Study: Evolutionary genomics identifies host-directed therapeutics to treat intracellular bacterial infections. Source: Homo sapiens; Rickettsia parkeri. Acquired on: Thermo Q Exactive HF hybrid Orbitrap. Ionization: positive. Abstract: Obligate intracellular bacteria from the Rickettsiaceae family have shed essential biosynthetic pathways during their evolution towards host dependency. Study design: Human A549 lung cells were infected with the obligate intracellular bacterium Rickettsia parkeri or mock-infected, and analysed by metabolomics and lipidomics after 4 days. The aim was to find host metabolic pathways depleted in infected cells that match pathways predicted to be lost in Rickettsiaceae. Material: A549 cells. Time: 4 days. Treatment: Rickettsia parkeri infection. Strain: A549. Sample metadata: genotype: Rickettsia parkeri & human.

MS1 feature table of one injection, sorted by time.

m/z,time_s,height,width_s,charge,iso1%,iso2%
70.0652,474,5.6e5,11,-,-,-
77.0390,474,3.1e5,5,-,-,-
379.1526,475,6.4e5,3,2,41,-
603.2701,475,2.3e5,4,2,52,-
243.0950,475,4.6e5,5,-,-,-
581.2883,475,3.1e5,5,2,65,-
448.6648,476,2.3e5,2,2,40,-
187.1076,476,2.2e6,4,-,-,-
114.0913,476,6.4e5,5,-,-,-
261.1444,476,6.4e5,3,-,-,-
414.6709,476,4.3e5,2,2,28,-
403.6801,476,3.4e5,3,2,35,-
247.1287,476,3.2e5,2,-,-,-
762.3885,476,2.6e5,2,1,45,-
144.9821,477,6.0e5,13,-,-,-
222.9976,477,5.4e5,6,-,-,-
249.0539,477,5.2e5,3,-,-,-
213.1234,477,6.1e5,8,1,16,-
100.0757,477,1.6e6,11,-,-,-
201.0157,478,1.7e6,6,1,5,-
401.2868,478,9.9e5,4,1,20,-
747.9405,478,3.2e5,5,2,70,-
352.8974,478,2.7e5,5,-,-,-
244.9796,478,2.7e5,7,-,-,-
74.0964,479,2.0e6,5,-,-,-
114.0913,479,7.3e5,4,-,-,-
83.0604,479,4.1e5,10,-,-,-
218.0423,479,2.3e5,5,-,-,-
198.0889,479,5.2e5,4,-,-,-
139.0978,479,3.5e5,8,-,-,-
420.8846,479,2.3e5,6,-,-,-
260.1603,480,2.4e6,3,1,12,-
282.1422,480,4.0e5,3,1,15,-
98.9842,480,2.9e5,6,-,-,-
587.2559,480,3.8e5,3,2,76,-
362.1918,480,2.7e5,3,-,-,-
261.1444,480,2.4e6,3,1,12,-
283.0697,480,1.9e6,3,1,10,4
593.3634,480,8.8e5,4,2,62,-
184.0580,480,6.9e5,9,-,-,-
564.8171,480,5.5e5,4,2,59,-
351.0570,480,4.5e5,3,-,-,-
196.1590,480,2.2e5,12,-,-,-
132.1018,481,7.3e5,14,-,-,-
86.0964,481,3.6e5,23,-,-,-
283.1263,481,3.1e5,3,-,-,-
168.0742,481,2.8e5,4,-,-,-
505.7838,481,2.5e5,3,2,51,-
419.0443,481,2.2e5,3,-,-,-
228.0976,481,3.4e5,3,-,-,-
214.1052,481,2.7e5,9,-,-,-
169.0971,482,9.2e5,5,-,-,-
303.1451,482,5.6e5,5,-,-,-
74.0964,482,2.2e6,8,-,-,-
269.9935,482,4.8e5,3,-,-,-
280.1290,482,3.9e5,3,-,-,-
263.0978,482,2.4e5,3,-,-,-
202.0063,483,3.8e5,2,-,-,-
819.4162,483,3.4e5,9,1,28,-
160.0968,483,2.3e5,10,-,-,-
114.0662,483,1.3e6,6,-,-,-
236.1632,483,4.6e5,4,-,-,-
134.0188,484,1.8e6,7,-,-,-
176.0406,484,1.4e6,3,-,-,-
366.2276,484,9.6e5,4,2,42,-
72.0444,484,7.9e5,4,-,-,-
288.1665,484,5.2e5,3,-,-,-
285.1280,484,5.1e5,2,-,-,-
366.1285,484,4.6e5,2,-,-,-
248.0672,484,4.4e5,5,-,-,-
110.0271,484,2.6e6,3,-,-,-
135.0956,484,2.4e6,3,-,-,-
247.1288,484,1.1e6,4,-,-,-
170.0326,484,8.2e5,2,-,-,-
211.1053,484,4.7e5,2,-,-,-
344.1467,485,1.6e6,3,1,13,-
260.1604,485,9.9e5,3,-,-,-
282.1423,485,8.8e5,3,-,-,-
189.1233,485,6.0e5,4,-,-,-
496.8161,485,6.0e5,5,2,64,-
217.1294,485,6.0e5,3,-,-,-
466.1644,485,4.3e5,2,-,-,-
290.0888,485,4.1e5,3,-,-,-
205.0251,485,3.9e5,7,-,-,-
284.1604,485,3.5e5,8,-,-,-
724.3766,485,2.6e5,5,-,-,-
147.0223,485,2.2e5,4,-,-,-
214.1016,485,6.2e5,14,-,-,-
805.9475,485,3.6e5,7,2,81,-
86.0600,485,2.9e5,3,-,-,-
306.1560,486,2.1e6,2,1,14,-
362.1155,486,7.2e5,3,-,-,-
303.1370,486,4.6e5,2,-,-,-
93.3267,486,3.5e5,2,-,-,-
716.7362,486,3.4e5,2,3,142,-
588.3249,486,2.7e5,4,-,-,-
533.2694,486,2.6e6,3,1,29,-
511.2876,486,1.8e6,3,1,16,-
555.2511,486,1.4e6,3,-,-,-
187.1077,486,1.4e6,12,1,10,-
